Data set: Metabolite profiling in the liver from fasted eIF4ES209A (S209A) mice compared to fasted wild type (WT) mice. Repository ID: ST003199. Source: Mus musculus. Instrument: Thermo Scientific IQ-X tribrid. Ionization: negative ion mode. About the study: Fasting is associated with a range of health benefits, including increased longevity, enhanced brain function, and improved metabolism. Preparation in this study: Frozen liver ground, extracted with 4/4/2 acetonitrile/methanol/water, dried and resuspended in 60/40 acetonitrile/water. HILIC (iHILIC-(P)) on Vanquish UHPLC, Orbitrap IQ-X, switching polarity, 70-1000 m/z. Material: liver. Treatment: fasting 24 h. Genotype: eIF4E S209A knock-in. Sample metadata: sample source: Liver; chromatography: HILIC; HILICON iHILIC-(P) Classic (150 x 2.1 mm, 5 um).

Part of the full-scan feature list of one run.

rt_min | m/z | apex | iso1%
8.26 | 85.755 | 3.6e4 | -
8.26 | 85.756 | 2.9e4 | -
8.26 | 709.028 | 2.4e4 | -
8.26 | 261.008 | 2.4e4 | -
8.26 | 296.021 | 2.4e4 | -
8.26 | 152.996 | 2.3e4 | -
8.26 | 286.093 | 2.2e4 | -
8.26 | 229.083 | 2.0e4 | -
8.26 | 253.998 | 1.7e4 | -
8.26 | 366.966 | 1.7e4 | -
8.26 | 194.970 | 1.5e4 | -
8.26 | 208.962 | 1.4e4 | -
8.29 | 185.057 | 7.7e4 | -
8.29 | 560.080 | 4.5e4 | 23
8.29 | 375.081 | 2.8e4 | -
8.29 | 363.034 | 2.3e4 | -
8.29 | 166.015 | 1.6e4 | -
8.31 | 640.143 | 9.5e4 | 24
8.31 | 331.126 | 9.3e4 | 13
8.31 | 173.540 | 9.1e4 | -
8.31 | 303.049 | 3.2e4 | -
8.31 | 254.034 | 3.0e4 | -
8.31 | 274.105 | 2.5e4 | -
8.31 | 348.087 | 2.5e4 | -
8.31 | 475.062 | 2.4e4 | -
8.31 | 165.059 | 2.3e4 | -
8.31 | 289.033 | 1.9e4 | -
8.31 | 194.059 | 1.7e4 | -
8.34 | 448.113 | 1.1e5 | 16
8.34 | 174.052 | 7.8e4 | -
8.34 | 792.165 | 6.8e4 | 35
8.34 | 365.049 | 6.6e4 | 12
8.34 | 253.050 | 3.6e4 | -
8.34 | 698.148 | 2.9e4 | -
8.34 | 624.085 | 2.7e4 | -
8.34 | 670.092 | 2.7e4 | 35
8.34 | 536.096 | 2.7e4 | -
8.34 | 419.063 | 2.1e4 | -
8.34 | 117.354 | 1.9e4 | -
8.34 | 116.686 | 1.7e4 | -
8.34 | 362.032 | 1.7e4 | -
8.36 | 211.001 | 2.3e5 | -
8.36 | 459.031 | 6.5e4 | -
8.36 | 138.980 | 4.9e4 | -
8.36 | 280.023 | 4.8e4 | -
8.36 | 161.011 | 4.1e4 | -
8.36 | 80.758 | 2.6e4 | -
8.36 | 334.126 | 2.6e4 | -
8.36 | 71.896 | 2.2e4 | -
8.36 | 571.085 | 1.9e4 | -
8.36 | 71.897 | 1.5e4 | -
8.36 | 429.115 | 1.5e4 | -
8.39 | 103.004 | 1.5e5 | -
8.39 | 247.049 | 8.9e4 | 10
8.39 | 319.044 | 6.7e4 | -
8.39 | 630.112 | 6.5e4 | 22
8.39 | 345.011 | 3.4e4 | -
8.39 | 80.757 | 3.1e4 | -
8.39 | 605.127 | 2.8e4 | -
8.39 | 772.149 | 1.9e4 | -
8.39 | 341.109 | 1.8e4 | -
8.39 | 582.074 | 1.6e4 | -
8.39 | 971.100 | 1.5e4 | -
8.41 | 811.136 | 1.4e5 | 26
8.41 | 558.064 | 1.3e5 | 15
8.41 | 258.039 | 1.1e5 | -
8.41 | 117.014 | 6.9e4 | -
8.41 | 659.114 | 4.1e4 | 23
8.41 | 171.041 | 3.7e4 | -
8.41 | 517.071 | 3.1e4 | -
8.41 | 717.119 | 3.0e4 | -
8.41 | 531.051 | 2.5e4 | -
8.44 | 133.014 | 2.1e5 | 4
8.44 | 85.029 | 1.7e5 | 4
8.44 | 230.022 | 6.4e4 | -
8.44 | 530.106 | 6.2e4 | -
8.44 | 91.030 | 4.7e4 | -
8.44 | 422.954 | 4.5e4 | 21
8.44 | 416.027 | 3.3e4 | -
8.44 | 794.183 | 1.7e4 | -
8.44 | 547.121 | 1.5e4 | -
8.46 | 177.041 | 1.2e5 | 6
8.46 | 337.056 | 7.8e4 | -
8.46 | 239.034 | 7.6e4 | -
8.46 | 930.110 | 6.0e4 | 31
8.46 | 332.039 | 3.4e4 | -
8.46 | 141.019 | 3.4e4 | -
8.46 | 168.991 | 1.5e4 | -
8.46 | 173.068 | 1.5e4 | -
8.49 | 240.018 | 1.9e5 | 7
8.49 | 116.035 | 1.8e5 | -
8.49 | 426.162 | 4.7e4 | 19
8.49 | 190.018 | 3.6e4 | -
8.49 | 227.033 | 2.3e4 | -
8.49 | 222.008 | 2.1e4 | -
8.51 | 300.049 | 2.2e5 | 9
8.51 | 111.020 | 1.2e5 | -
8.51 | 80.965 | 9.7e4 | -
8.51 | 280.104 | 5.8e4 | -
8.51 | 260.089 | 5.7e4 | -
8.51 | 294.083 | 4.8e4 | -
8.51 | 91.030 | 4.3e4 | -
8.51 | 198.054 | 4.3e4 | -
8.51 | 151.518 | 4.2e4 | -
8.51 | 314.019 | 3.8e4 | -
8.51 | 100.986 | 3.3e4 | -
8.51 | 151.522 | 3.2e4 | -
8.51 | 494.047 | 2.9e4 | -
8.51 | 282.039 | 2.6e4 | -
8.51 | 130.931 | 2.5e4 | -
8.51 | 305.045 | 2.4e4 | -
8.51 | 137.941 | 2.3e4 | -
8.51 | 91.040 | 2.3e4 | -
8.51 | 194.997 | 2.1e4 | -
8.51 | 201.017 | 2.0e4 | -
8.51 | 321.094 | 1.9e4 | -
8.51 | 79.957 | 1.6e4 | -
8.54 | 136.991 | 1.6e5 | -
8.54 | 166.054 | 1.5e5 | 6
8.54 | 145.014 | 1.2e5 | 6
8.54 | 98.025 | 1.1e5 | 5
8.54 | 202.072 | 9.6e4 | 8
8.54 | 340.125 | 9.0e4 | 11
8.54 | 628.056 | 8.6e4 | 24
8.54 | 606.131 | 7.7e4 | 16
8.54 | 606.119 | 7.1e4 | -
8.54 | 100.040 | 4.0e4 | -
8.54 | 322.114 | 2.9e4 | -
8.54 | 627.122 | 2.8e4 | -
8.54 | 606.148 | 2.7e4 | -
8.54 | 644.029 | 2.3e4 | -
8.54 | 116.960 | 2.0e4 | -
8.54 | 705.999 | 1.8e4 | -
8.54 | 170.057 | 1.8e4 | -
8.54 | 337.078 | 1.6e4 | -
8.54 | 92.022 | 1.6e4 | -
8.54 | 235.170 | 1.5e4 | -
8.54 | 313.058 | 1.4e4 | -
8.56 | 210.028 | 2.3e5 | -
8.56 | 172.025 | 2.1e5 | 8
8.56 | 190.036 | 1.7e5 | 7
8.56 | 154.015 | 1.1e5 | 7
8.56 | 93.001 | 9.8e4 | -
8.56 | 192.018 | 4.1e4 | -
8.56 | 382.118 | 2.8e4 | -
8.56 | 105.936 | 2.8e4 | -
8.56 | 456.163 | 1.8e4 | -
8.56 | 271.105 | 1.4e4 | -
8.59 | 351.098 | 2.2e5 | 12
8.59 | 275.125 | 2.1e5 | 12
8.59 | 273.038 | 8.2e4 | -
8.59 | 183.006 | 5.5e4 | -
8.59 | 362.049 | 4.5e4 | -
8.59 | 116.929 | 4.0e4 | -
8.59 | 392.113 | 3.2e4 | -
8.59 | 278.088 | 2.8e4 | -
8.59 | 110.025 | 2.6e4 | -
8.59 | 143.064 | 2.1e4 | -
8.59 | 148.044 | 1.9e4 | -
8.59 | 257.114 | 1.9e4 | -
8.59 | 379.136 | 1.8e4 | -
8.59 | 215.056 | 1.5e4 | -
8.59 | 160.025 | 1.4e4 | -
8.59 | 663.048 | 1.4e4 | -
8.59 | 107.934 | 1.4e4 | -
8.61 | 207.015 | 9.8e4 | -
8.61 | 223.046 | 6.8e4 | -
8.61 | 148.531 | 4.9e4 | -
8.61 | 397.995 | 4.3e4 | -
8.61 | 267.028 | 3.7e4 | -
8.61 | 243.028 | 2.2e4 | -
8.61 | 136.033 | 2.1e4 | -
8.61 | 118.999 | 1.9e4 | -
8.64 | 115.040 | 1.2e5 | 5
8.64 | 613.140 | 9.4e4 | 20
8.64 | 216.051 | 8.6e4 | -
8.64 | 105.019 | 6.2e4 | -
8.64 | 405.074 | 5.7e4 | -
8.64 | 222.062 | 5.5e4 | -
8.64 | 406.076 | 5.4e4 | -
8.64 | 96.960 | 5.2e4 | -
8.64 | 197.895 | 3.7e4 | -
8.64 | 221.067 | 3.5e4 | -
8.64 | 167.002 | 3.0e4 | -
8.64 | 154.975 | 2.7e4 | -
8.64 | 396.047 | 2.3e4 | -
8.64 | 154.051 | 2.0e4 | -
8.64 | 202.033 | 1.9e4 | -
8.64 | 194.901 | 1.9e4 | -
8.64 | 262.003 | 1.7e4 | -
8.64 | 485.102 | 1.7e4 | -
8.64 | 242.047 | 1.6e4 | -
8.64 | 246.992 | 1.5e4 | -
8.67 | 268.983 | 1.8e5 | -
8.67 | 332.039 | 1.6e5 | -
8.67 | 159.030 | 6.4e4 | -
8.67 | 182.997 | 5.6e4 | -
8.67 | 326.989 | 3.5e4 | -
8.67 | 239.077 | 2.1e4 | -
8.67 | 322.994 | 1.8e4 | -
8.67 | 654.124 | 1.7e4 | -
8.69 | 355.088 | 9.9e4 | 13
8.69 | 277.033 | 7.2e4 | -
8.69 | 453.065 | 4.2e4 | -
8.69 | 216.929 | 3.9e4 | -
8.69 | 308.058 | 3.8e4 | -
8.69 | 157.014 | 2.2e4 | -
8.69 | 519.054 | 1.8e4 | -
8.69 | 116.527 | 1.6e4 | -
8.72 | 173.016 | 2.4e5 | 11
8.72 | 774.069 | 2.0e5 | 27
8.72 | 695.087 | 7.1e4 | 22
8.72 | 421.006 | 6.1e4 | 15
8.72 | 542.994 | 5.9e4 | -
8.72 | 219.978 | 5.6e4 | -
8.72 | 404.054 | 4.0e4 | 11
8.72 | 433.943 | 3.8e4 | -
8.72 | 618.086 | 3.5e4 | 21
8.72 | 335.966 | 3.0e4 | -
8.72 | 329.732 | 2.8e4 | 35
8.72 | 665.019 | 2.6e4 | -
8.72 | 630.119 | 2.6e4 | -
8.72 | 174.947 | 2.3e4 | -
8.72 | 267.074 | 2.3e4 | -
8.72 | 684.013 | 1.8e4 | -
8.72 | 198.918 | 1.7e4 | -
8.72 | 672.938 | 1.5e4 | -
8.72 | 544.090 | 1.5e4 | -
8.72 | 640.971 | 1.4e4 | -
8.74 | 444.033 | 1.0e5 | -
8.74 | 621.976 | 9.2e4 | 12
8.74 | 158.925 | 8.6e4 | -
8.74 | 390.901 | 7.5e4 | -
8.74 | 290.968 | 5.3e4 | -
8.74 | 314.905 | 5.3e4 | -
8.74 | 643.948 | 4.3e4 | 31
8.74 | 531.920 | 3.2e4 | -
8.74 | 106.505 | 3.0e4 | -
8.74 | 741.924 | 2.4e4 | 19
8.74 | 212.508 | 2.4e4 | -
8.74 | 106.507 | 2.4e4 | -
8.74 | 132.946 | 2.4e4 | -
8.74 | 545.969 | 2.1e4 | 25
8.74 | 773.085 | 2.1e4 | -
8.74 | 254.913 | 2.0e4 | -
8.74 | 412.869 | 1.8e4 | -
8.74 | 719.953 | 1.6e4 | -
8.74 | 762.995 | 1.5e4 | -
8.74 | 220.884 | 1.4e4 | -
8.77 | 853.052 | 1.7e5 | 23
8.77 | 230.997 | 9.2e4 | 11
8.77 | 275.017 | 4.2e4 | -
8.77 | 412.883 | 3.4e4 | -
8.77 | 231.028 | 3.3e4 | -
8.77 | 611.145 | 2.2e4 | -
8.77 | 760.086 | 2.0e4 | -
8.77 | 447.991 | 1.7e4 | -
8.77 | 358.097 | 1.6e4 | -
8.77 | 488.877 | 1.5e4 | -
8.77 | 140.917 | 1.4e4 | -
8.77 | 329.005 | 1.4e4 | -
8.79 | 330.575 | 1.2e5 | 25
8.79 | 662.157 | 9.0e4 | 27
8.79 | 622.069 | 1.7e4 | -
8.82 | 133.006 | 2.6e4 | -
8.82 | 316.044 | 2.2e4 | -
8.82 | 279.072 | 2.2e4 | -
8.82 | 261.109 | 1.8e4 | -
8.84 | 71.014 | 9.8e4 | -
8.84 | 378.188 | 1.7e4 | -
8.84 | 230.991 | 1.7e4 | -
8.87 | 302.065 | 6.7e4 | 13
8.89 | 274.025 | 1.0e5 | -
8.89 | 420.022 | 6.8e4 | 11
8.89 | 331.948 | 5.4e4 | 16
8.92 | 133.026 | 1.6e4 | -
8.94 | 133.018 | 1.8e5 | -
8.94 | 133.020 | 1.3e5 | -
8.94 | 115.007 | 4.9e4 | -
8.94 | 377.034 | 2.6e4 | -
8.94 | 285.121 | 1.4e4 | -
8.97 | 74.025 | 2.0e5 | -
8.97 | 133.019 | 1.9e5 | -
8.97 | 303.131 | 1.2e5 | -
8.97 | 196.895 | 1.1e5 | -
8.97 | 73.029 | 1.0e5 | -
8.97 | 221.060 | 1.0e5 | -
8.97 | 755.075 | 9.2e4 | 26
8.97 | 75.009 | 8.7e4 | -
8.97 | 610.166 | 8.6e4 | 26
8.97 | 560.140 | 8.4e4 | 17
8.97 | 154.062 | 7.2e4 | -
8.97 | 519.052 | 7.1e4 | -
8.97 | 82.030 | 7.0e4 | -
8.97 | 422.026 | 6.1e4 | -
8.97 | 72.993 | 6.1e4 | -
8.97 | 78.961 | 5.4e4 | -
8.97 | 133.022 | 5.3e4 | -
8.97 | 227.023 | 4.7e4 | -
8.97 | 97.029 | 4.1e4 | -
8.97 | 348.026 | 4.1e4 | -
8.97 | 118.952 | 3.9e4 | -
8.97 | 288.120 | 3.8e4 | -
8.97 | 279.567 | 3.8e4 | 18
8.97 | 98.967 | 3.4e4 | -
8.97 | 133.024 | 3.4e4 | -
8.97 | 601.139 | 3.3e4 | -
8.97 | 306.940 | 3.2e4 | -
8.97 | 266.088 | 3.1e4 | -
8.97 | 314.019 | 3.0e4 | -
8.97 | 283.264 | 2.9e4 | -
8.97 | 351.104 | 2.9e4 | -
8.97 | 566.106 | 2.8e4 | -
8.97 | 130.931 | 2.5e4 | -
8.97 | 503.162 | 2.4e4 | -
8.97 | 300.109 | 2.2e4 | -
8.97 | 395.131 | 2.1e4 | -
8.97 | 887.117 | 2.1e4 | -
8.97 | 431.036 | 2.0e4 | -
8.97 | 376.107 | 2.0e4 | -
8.97 | 136.962 | 2.0e4 | -
8.97 | 304.579 | 2.0e4 | -
8.97 | 476.958 | 1.9e4 | -
8.97 | 337.058 | 1.7e4 | -
8.97 | 116.935 | 1.7e4 | -
8.97 | 319.037 | 1.5e4 | -
8.97 | 171.103 | 1.5e4 | -
8.97 | 341.109 | 1.5e4 | -
8.97 | 605.194 | 1.5e4 | -
8.97 | 383.114 | 1.5e4 | -
8.97 | 336.062 | 1.5e4 | -
8.97 | 686.052 | 1.4e4 | -
8.97 | 378.981 | 1.4e4 | -
8.97 | 443.055 | 1.4e4 | -
8.97 | 110.985 | 1.4e4 | -
8.97 | 446.110 | 1.4e4 | -
8.97 | 221.067 | 1.4e4 | -
8.97 | 198.017 | 1.4e4 | -
8.97 | 197.895 | 1.4e4 | -
8.97 | 394.093 | 1.4e4 | -
8.99 | 124.007 | 2.2e5 | -
8.99 | 152.002 | 1.2e5 | -
8.99 | 261.038 | 4.3e4 | -
8.99 | 467.044 | 4.0e4 | -
8.99 | 404.014 | 3.9e4 | -
8.99 | 182.997 | 1.8e4 | -
8.99 | 574.059 | 1.4e4 | -
9.02 | 411.059 | 2.4e4 | -
9.05 | 265.057 | 1.7e4 | -
9.05 | 224.033 | 1.4e4 | -
9.07 | 387.118 | 1.6e5 | 13
9.07 | 189.052 | 3.0e4 | -
9.07 | 365.120 | 2.1e4 | -
9.07 | 217.119 | 1.6e4 | -
9.10 | 274.141 | 8.5e4 | 11
9.10 | 296.008 | 3.0e4 | -
9.10 | 351.057 | 2.9e4 | -
9.10 | 231.135 | 2.5e4 | -
9.12 | 300.040 | 1.0e5 | 8
9.12 | 241.012 | 6.3e4 | 7
9.12 | 387.010 | 4.9e4 | -
9.12 | 308.081 | 2.9e4 | -
9.12 | 258.038 | 1.8e4 | -
9.12 | 548.153 | 1.5e4 | -
9.12 | 369.070 | 1.4e4 | -
9.15 | 535.037 | 1.5e5 | 16
9.15 | 195.051 | 5.8e4 | -
9.15 | 168.991 | 5.6e4 | -
9.15 | 293.136 | 3.9e4 | -
9.15 | 308.099 | 3.7e4 | -
9.15 | 103.999 | 2.7e4 | -
9.15 | 251.104 | 2.6e4 | -
9.15 | 207.114 | 2.2e4 | -
9.15 | 732.235 | 2.0e4 | 35
9.15 | 579.073 | 1.5e4 | -
9.17 | 253.086 | 1.8e5 | 8
9.17 | 199.001 | 5.9e4 | -
9.17 | 254.034 | 2.6e4 | -
9.17 | 577.113 | 1.7e4 | 40
9.17 | 298.046 | 1.4e4 | -
9.20 | 136.007 | 7.5e4 | -
9.20 | 108.486 | 6.1e4 | -
9.20 | 217.980 | 4.4e4 | -
9.20 | 264.055 | 3.9e4 | -
9.20 | 565.089 | 2.6e4 | -
9.20 | 154.018 | 2.2e4 | -
9.20 | 127.897 | 2.1e4 | -
9.20 | 79.957 | 1.8e4 | -
9.20 | 409.176 | 1.5e4 | -
9.23 | 212.033 | 1.5e5 | 5
9.23 | 123.902 | 1.4e5 | -
9.23 | 125.900 | 6.6e4 | -
9.23 | 319.044 | 3.1e4 | -
9.23 | 771.247 | 2.8e4 | 27
9.25 | 111.020 | 8.6e4 | -
9.25 | 481.050 | 6.5e4 | 22
9.25 | 587.030 | 5.7e4 | 13
9.25 | 351.105 | 4.9e4 | 15
9.25 | 686.123 | 3.3e4 | 31
9.25 | 141.261 | 2.7e4 | -
